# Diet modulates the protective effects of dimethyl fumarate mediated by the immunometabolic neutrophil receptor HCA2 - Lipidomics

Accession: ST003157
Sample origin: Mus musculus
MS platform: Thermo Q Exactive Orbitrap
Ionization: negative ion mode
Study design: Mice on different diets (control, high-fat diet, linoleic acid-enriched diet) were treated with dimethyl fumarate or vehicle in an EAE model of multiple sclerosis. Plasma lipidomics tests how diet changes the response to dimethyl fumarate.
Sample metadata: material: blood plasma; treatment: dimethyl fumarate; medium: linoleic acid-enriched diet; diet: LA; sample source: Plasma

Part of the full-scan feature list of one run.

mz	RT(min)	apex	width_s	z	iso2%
2648.564	7.93	9.7e4	34	-	-
378.153	7.93	7.7e4	20	-	-
693.471	7.98	8.8e5	14	-	-
1676.107	7.98	8.5e5	14	1	42
1109.694	7.98	7.8e5	14	-	-
712.493	7.98	6.4e5	14	-	-
1733.079	7.98	6.1e5	21	1	56
840.576	7.98	5.1e5	27	-	-
1801.065	7.98	5.0e5	14	1	37
717.520	7.98	4.2e5	10	-	-
1651.095	7.98	3.9e5	14	-	-
843.551	7.98	2.5e5	14	-	-
782.535	7.98	2.3e5	17	-	-
871.591	7.98	2.3e5	24	1	-
2550.618	7.98	2.3e5	24	-	-
2420.620	7.98	2.1e5	20	-	-
2446.635	7.98	2.0e5	17	-	-
817.534	7.98	1.7e5	50	-	-
702.507	7.98	1.6e5	17	-	-
2571.593	7.98	1.6e5	14	1	-
405.189	7.98	1.5e5	65	-	-
2624.589	7.98	1.3e5	17	1	93
908.563	7.98	1.3e5	17	-	-
2583.603	7.98	1.3e5	24	-	-
2615.573	7.98	1.2e5	30	-	-
325.184	7.98	8.1e4	34	-	-
1019.510	8.04	7.9e5	17	1	16
1030.523	8.04	6.7e5	20	1	25
708.519	8.04	4.4e5	14	1	-
1616.080	8.04	4.2e5	17	-	-
1087.498	8.04	3.9e5	17	1	-
1768.085	8.04	3.2e5	21	1	68
1098.510	8.04	3.2e5	24	1	-
1683.052	8.04	3.0e5	34	1	-
1812.078	8.04	2.7e5	31	1	-
1869.050	8.04	2.0e5	21	1	-
1751.044	8.04	1.8e5	37	1	-
804.518	8.04	1.6e5	11	-	-
1155.484	8.04	1.5e5	17	-	-
880.532	8.04	1.1e5	21	-	-
1820.029	8.04	1.0e5	44	-	-
1590.064	8.04	1.0e5	27	-	-
648.498	8.04	9.7e4	14	-	-
558.460	8.04	9.4e4	34	-	-
730.549	8.10	1.0e6	14	-	-
806.601	8.10	5.6e5	10	-	-
969.494	8.10	5.5e5	14	1	-
968.563	8.10	3.5e5	27	1	-
1234.483	8.10	9.0e4	14	-	-
719.488	8.16	5.8e5	17	1	-
926.592	8.16	1.7e5	13	-	-
1036.551	8.16	1.7e5	27	-	-
1166.498	8.16	1.6e5	20	-	-
765.579	8.16	1.1e5	17	-	-
838.561	8.21	1.1e6	20	1	-
1474.842	8.21	9.5e5	17	1	42
888.502	8.21	8.7e5	13	-	-
1012.552	8.21	2.3e5	17	-	-
928.523	8.21	2.2e5	30	-	-
734.532	8.21	1.5e5	13	-	-
1080.540	8.21	1.4e5	13	-	-
778.540	8.21	8.1e4	13	-	-
1004.508	8.26	6.4e5	10	1	-
1556.088	8.26	4.7e5	17	-	-
1624.077	8.26	3.7e5	10	-	-
1072.495	8.26	3.6e5	13	-	-
856.533	8.26	3.5e5	13	-	-
724.530	8.26	3.1e5	13	-	-
1650.093	8.26	3.1e5	13	-	-
1652.098	8.26	2.2e5	10	-	-
1786.069	8.26	1.7e5	13	1	68
1694.063	8.26	1.5e5	17	-	-
1854.060	8.26	1.2e5	17	-	-
1721.084	8.26	9.2e4	24	-	-
728.525	8.32	7.8e5	16	1	-
1674.097	8.32	5.8e5	13	-	-
810.567	8.32	4.8e5	12	-	-
1700.116	8.32	4.1e5	20	-	-
1571.105	8.32	2.5e5	16	-	-
1544.094	8.32	2.0e5	20	-	-
1632.118	8.37	1.2e6	21	1	66
2531.658	8.37	8.1e5	9	-	-
762.506	8.37	7.8e5	30	-	-
2529.653	8.37	5.8e5	9	-	-
1689.099	8.37	5.7e5	31	1	-
2495.653	8.37	5.5e5	9	-	-
1792.093	8.37	4.1e5	24	1	67
739.511	8.37	2.1e5	24	-	-
1757.088	8.37	1.8e5	20	-	-
2428.668	8.43	1.1e6	17	-	-
1503.111	8.43	1.1e6	13	1	39
1518.121	8.43	1.0e6	14	1	-
840.532	8.43	7.4e5	17	1	55
791.484	8.43	7.0e5	10	-	-
1529.126	8.43	6.4e5	17	1	101
737.538	8.43	5.2e5	14	-	-
1568.139	8.43	4.1e5	21	-	-
2338.676	8.43	2.5e5	14	-	-
747.621	8.47	1.1e6	14	-	-
2384.688	8.47	9.1e5	14	1	-
747.511	8.47	8.6e5	14	-	-
791.590	8.47	7.6e5	14	-	-
830.569	8.47	7.0e5	17	-	-
2487.681	8.47	5.6e5	14	1	-
867.548	8.47	5.4e5	31	-	-
2334.678	8.47	2.9e5	14	-	-
932.565	8.47	2.7e5	21	1	-
2437.658	8.47	2.1e5	17	-	-
1709.158	8.54	1.2e6	15	-	-
1750.122	8.54	8.3e5	15	1	52
1648.133	8.54	7.6e5	15	-	-
890.593	8.54	7.5e5	18	1	-
745.503	8.54	7.4e5	15	-	-
746.500	8.54	6.6e5	18	-	-
920.603	8.54	5.5e5	12	-	-
1666.100	8.54	4.2e5	24	-	-
1625.079	8.54	3.5e5	34	-	-
1691.106	8.54	3.3e5	31	1	-
2327.662	8.54	3.2e5	14	-	-
806.533	8.54	2.6e5	15	-	-
952.509	8.54	2.3e5	15	-	-
764.552	8.61	2.9e5	21	-	-
781.631	8.67	1.2e6	15	-	-
909.550	8.67	9.9e5	15	-	-
557.457	8.72	4.0e5	28	-	-
978.522	8.72	3.9e5	18	1	-
2289.644	8.78	1.0e6	18	-	-
673.505	8.78	1.0e6	14	-	-
902.591	8.78	8.0e5	26	1	-
1632.117	8.78	7.7e5	18	1	-
2315.653	8.78	7.1e5	14	1	-
1564.200	8.78	6.4e5	10	1	-
2408.650	8.78	6.3e5	14	1	62
1532.087	8.78	5.8e5	10	-	-
816.531	8.84	1.0e6	18	-	-
2457.660	8.84	6.6e5	15	1	-
2328.632	8.84	4.0e5	11	-	-
303.233	8.84	2.6e5	15	-	-
963.539	8.84	2.3e5	15	-	-
675.520	8.91	9.4e5	11	-	-
869.555	8.97	9.2e5	18	-	-
2331.680	8.97	3.6e5	34	1	-
2292.656	9.03	9.1e5	25	-	-
1499.109	9.03	7.4e5	14	-	-
1652.101	9.03	5.6e5	25	1	-
794.533	9.08	7.6e5	19	1	-
279.233	9.08	7.1e5	15	-	-
804.489	9.08	6.7e5	15	-	-
2375.662	9.08	6.4e5	11	-	-
2377.659	9.08	4.6e5	30	-	-
671.466	9.08	3.9e5	22	-	-
884.566	9.08	3.4e5	26	-	-
2356.680	9.08	2.7e5	27	-	-
819.550	9.14	1.1e6	19	1	-
559.474	9.14	8.8e5	23	-	-
747.517	9.14	8.1e5	26	-	-
1601.152	9.14	4.3e5	15	-	-
260.415	9.14	3.8e5	15	-	-
2401.656	9.14	3.7e5	23	-	-
1643.114	9.21	1.0e6	15	1	-
724.575	9.21	1.0e6	15	-	-
509.458	9.21	9.4e5	23	-	-
2411.672	9.21	7.5e5	23	1	-
1667.111	9.21	6.4e5	16	-	-
848.545	9.28	9.9e5	33	1	-
2280.643	9.28	9.6e5	12	-	-
818.546	9.28	7.4e5	16	-	-
2437.686	9.28	7.3e5	26	1	85
293.176	9.28	5.1e5	23	-	-
769.502	9.28	4.4e5	30	-	-
902.591	9.28	3.9e5	12	-	-
2282.649	9.28	3.7e5	12	-	-
2305.649	9.34	4.8e5	19	1	-
1722.112	9.34	4.7e5	15	-	-
2376.659	9.34	4.6e5	40	-	-
2463.701	9.34	3.9e5	40	1	-
767.534	9.41	6.2e5	11	-	-
974.508	9.41	4.4e5	18	-	-
361.163	9.41	2.4e5	19	-	-
1623.149	9.47	7.0e5	14	1	-
1679.131	9.47	5.1e5	18	-	-
1573.110	9.47	3.7e5	19	-	-
775.596	9.47	3.1e5	14	-	-
2461.697	9.47	2.2e5	14	1	-
736.578	9.52	1.0e6	10	-	-
811.619	9.52	9.6e5	14	-	-
1649.164	9.52	9.3e5	14	1	-
2365.749	9.52	8.2e5	10	-	-
2443.718	9.52	8.1e5	14	-	-
1674.169	9.52	7.9e5	10	1	-
1729.143	9.52	6.4e5	10	-	-
2418.711	9.52	3.3e5	18	-	-
1648.159	9.52	2.8e5	22	-	-
760.550	9.52	2.2e5	36	-	-
1704.141	9.58	9.8e5	22	1	-
2391.755	9.58	9.6e5	14	-	-
2419.716	9.58	9.5e5	14	1	-
896.603	9.58	7.2e5	14	1	-
1598.135	9.58	6.9e5	18	1	-
1499.089	9.58	6.1e5	14	-	-
2500.698	9.58	5.8e5	18	1	-
1631.199	9.58	5.0e5	18	1	-
2513.716	9.58	4.2e5	18	1	-
2457.724	9.58	3.9e5	14	1	-
2487.700	9.58	3.4e5	18	1	-
2465.710	9.58	2.9e5	40	-	-
1622.160	9.58	2.4e5	22	-	-
770.506	9.58	1.8e5	26	-	-
2452.688	9.64	1.2e6	15	1	-
2555.672	9.64	1.1e6	12	1	104
1686.169	9.64	1.0e6	18	-	-
1574.133	9.64	9.4e5	22	1	46
1794.086	9.64	8.0e5	15	1	-
1762.117	9.64	6.3e5	15	1	108
1776.125	9.64	6.0e5	12	-	-
2546.687	9.64	5.2e5	22	1	62
2470.733	9.64	5.1e5	18	1	96
912.572	9.64	4.4e5	15	-	-
2527.708	9.64	4.3e5	15	-	-
892.610	9.64	4.1e5	29	1	-
2577.646	9.64	3.8e5	15	1	-
2491.717	9.64	3.6e5	26	1	-
2520.678	9.64	3.4e5	22	1	105
2602.647	9.64	3.0e5	15	1	-
2426.684	9.64	2.9e5	25	1	-
2544.684	9.64	2.9e5	15	-	-
2570.689	9.64	2.6e5	18	1	-
2436.679	9.64	2.3e5	22	-	-
2537.690	9.64	2.1e5	22	-	-
869.567	9.64	1.2e5	18	-	-
1688.182	9.71	1.1e6	22	1	49
750.548	9.71	5.0e5	15	1	-
2529.708	9.71	4.9e5	15	-	-
1730.152	9.71	4.7e5	29	1	104
1531.092	9.71	4.2e5	15	-	-
898.617	9.71	3.1e5	32	-	-
2531.695	9.71	2.7e5	29	-	-
2607.683	9.71	2.4e5	15	-	-
1711.103	9.71	1.7e5	32	-	-
2496.713	9.71	1.6e5	22	-	-
946.579	9.77	9.7e5	26	-	-
1601.158	9.77	5.7e5	19	-	-
676.529	9.77	5.1e5	14	-	-
1021.524	9.77	3.3e5	26	-	-
1805.100	9.77	2.3e5	22	1	99
844.562	9.77	2.2e5	18	-	-
1757.178	9.77	2.1e5	18	-	-
1831.117	9.77	1.8e5	26	-	-
2615.680	9.77	1.7e5	14	-	-
1789.136	9.77	1.3e5	24	-	-
1706.152	9.83	1.1e6	33	-	-
780.555	9.83	7.3e5	18	1	-
1708.160	9.83	5.0e5	26	-	-
2490.715	9.83	4.2e5	29	-	-
855.510	9.83	1.7e5	22	-	-
964.552	9.89	1.2e6	38	1	18
1646.125	9.89	8.5e5	33	-	-
1749.125	9.89	6.0e5	18	-	-
791.607	9.89	4.9e5	14	1	-
1774.141	9.89	4.8e5	14	1	-
799.535	9.89	3.7e5	14	-	-
1713.111	9.89	3.1e5	14	1	-
908.564	9.89	2.8e5	17	-	-
919.617	9.89	2.5e5	14	-	-
1740.128	9.89	2.5e5	26	-	-
2429.692	9.89	2.1e5	32	1	-
1723.122	9.89	1.7e5	24	1	-
1799.146	9.89	1.3e5	29	-	-
990.568	9.95	8.2e5	20	1	-
848.604	9.95	5.1e5	14	-	-
1032.540	9.95	4.0e5	31	1	-
997.526	9.95	3.8e5	14	-	-
1058.555	9.95	3.4e5	14	1	-
702.545	9.95	3.1e5	35	1	-
1842.131	9.95	2.2e5	14	1	-
1100.526	9.95	1.5e5	20	-	-
777.542	10.01	6.2e5	14	-	-
938.535	10.01	1.6e5	17	-	-
361.163	10.06	3.9e5	35	-	-
816.516	10.06	2.7e5	24	-	-
834.522	10.06	1.3e5	12	-	-
405.190	10.06	1.2e5	14	-	-
906.584	10.11	1.2e6	13	1	-
1585.164	10.11	5.8e5	13	-	-
1607.183	10.11	5.3e5	13	-	-
952.552	10.11	3.7e5	9	-	-
826.599	10.11	3.2e5	13	-	-
1758.154	10.11	2.4e5	13	1	-
1559.124	10.11	2.2e5	13	-	-
1570.139	10.11	1.9e5	13	1	-
858.526	10.11	1.6e5	13	-	-
978.567	10.11	1.6e5	20	-	-
1748.128	10.16	8.1e5	17	1	53
1690.167	10.16	8.1e5	13	1	49
806.536	10.16	7.2e5	14	1	-
1668.141	10.16	5.4e5	10	-	-
2407.743	10.16	5.0e5	17	-	-
910.580	10.16	3.7e5	17	1	-
2405.736	10.16	3.1e5	21	-	-
782.571	10.16	3.1e5	43	1	-
672.498	10.16	3.0e5	13	-	-
1816.115	10.16	2.3e5	14	-	-
2437.707	10.16	1.8e5	16	-	-
2601.689	10.16	1.3e5	16	-	-
872.604	10.22	1.0e6	14	1	-
2421.733	10.22	8.6e5	30	1	-
1708.164	10.22	7.5e5	22	-	-
2463.714	10.22	6.3e5	14	1	-
1532.105	10.22	4.5e5	28	1	-
1648.187	10.22	4.2e5	20	-	-
790.502	10.22	4.0e5	14	-	-
2489.720	10.22	3.9e5	18	1	-
1508.097	10.22	3.6e5	11	-	-
1652.185	10.22	3.1e5	24	1	-
769.502	10.22	3.0e5	14	-	-
2410.733	10.22	3.0e5	24	-	-
2431.745	10.22	3.0e5	14	-	-
820.547	10.22	2.8e5	14	-	-
2533.700	10.22	2.5e5	14	-	-
1604.125	10.22	1.8e5	20	-	-
846.566	10.22	1.8e5	31	-	-
2429.726	10.22	1.6e5	14	-	-
2459.739	10.22	1.2e5	17	-	-
2514.725	10.29	5.3e5	16	1	96
869.611	10.29	4.4e5	18	-	-
2500.755	10.29	4.3e5	16	-	-
1800.146	10.29	4.1e5	14	-	-
2541.739	10.29	4.1e5	16	1	-
2450.743	10.29	3.0e5	14	-	-
1558.116	10.29	2.7e5	28	-	-
2488.722	10.29	1.1e5	14	-	-
1563.137	10.35	9.0e5	23	-	-
1014.568	10.35	6.9e5	12	-	-
1677.185	10.35	4.8e5	18	1	-
864.612	10.35	3.2e5	20	-	-
898.618	10.35	2.9e5	16	-	-
2457.749	10.35	2.8e5	18	-	-
2394.744	10.35	2.8e5	21	-	-
1573.160	10.35	2.4e5	22	-	-
741.590	10.42	7.2e5	12	-	-
1721.158	10.42	7.0e5	12	-	-
728.561	10.42	6.8e5	16	-	-
836.582	10.42	6.2e5	27	-	-
1671.144	10.48	8.0e5	12	-	-
773.535	10.48	6.5e5	27	-	-
1673.154	10.48	5.4e5	19	-	-
1603.164	10.48	4.2e5	37	-	-
1700.129	10.48	4.0e5	19	1	-
2432.724	10.48	3.8e5	23	-	-
2346.719	10.48	3.5e5	23	1	-
2368.750	10.48	3.1e5	16	1	-
258.420	10.55	1.1e6	12	-	-
258.197	10.55	1.1e6	12	-	-
796.546	10.55	9.8e5	19	1	-
803.975	10.55	9.3e5	15	-	-
281.248	10.55	9.2e5	15	-	-
950.507	10.55	8.3e5	19	-	-
1554.118	10.55	7.8e5	15	-	-
1510.013	10.55	7.7e5	16	-	-
2212.426	10.55	7.3e5	16	-	-
1608.182	10.55	7.0e5	12	-	-
391.291	10.55	5.7e5	12	-	-
673.481	10.55	5.4e5	19	-	-
258.300	10.55	5.3e5	12	-	-
2408.717	10.55	4.9e5	31	1	-
2406.716	10.55	4.6e5	37	-	-
886.579	10.55	4.4e5	15	-	-
724.530	10.61	1.1e6	15	1	-
1604.173	10.61	6.8e5	23	-	-
261.199	10.61	4.8e5	15	-	-
728.524	10.61	4.7e5	23	-	-
1581.158	10.61	4.5e5	27	1	-
261.310	10.61	3.6e5	15	-	-
261.087	10.61	3.4e5	15	-	-
2417.722	10.68	9.8e5	15	1	106
834.604	10.68	9.8e5	21	-	-
812.544	10.68	1.6e5	28	-	-
874.617	10.74	8.9e5	21	1	-
2443.729	10.74	7.1e5	13	1	-
773.582	10.74	6.1e5	19	-	-
2446.751	10.74	2.2e5	40	-	-
808.551	10.80	5.4e5	21	1	-
1550.115	10.80	3.7e5	13	1	67
821.597	10.80	2.9e5	31	-	-
871.575	10.86	8.9e5	12	-	-
1600.128	10.86	8.5e5	9	-	-
1679.207	10.86	6.1e5	12	-	-
795.517	10.86	5.5e5	12	-	-
2491.738	10.86	5.3e5	16	1	-
2454.788	10.86	4.8e5	16	-	-
1611.134	10.86	4.6e5	12	-	-
846.564	10.86	4.4e5	16	-	-
1654.192	10.86	4.3e5	16	-	-
1681.184	10.86	3.2e5	12	-	-
1576.131	10.86	3.2e5	13	1	-
1650.200	10.86	3.2e5	16	-	-
2499.778	10.86	3.0e5	12	1	-
1689.188	10.86	2.9e5	13	-	-
906.622	10.86	2.5e5	16	-	-
1624.189	10.86	2.4e5	12	1	-
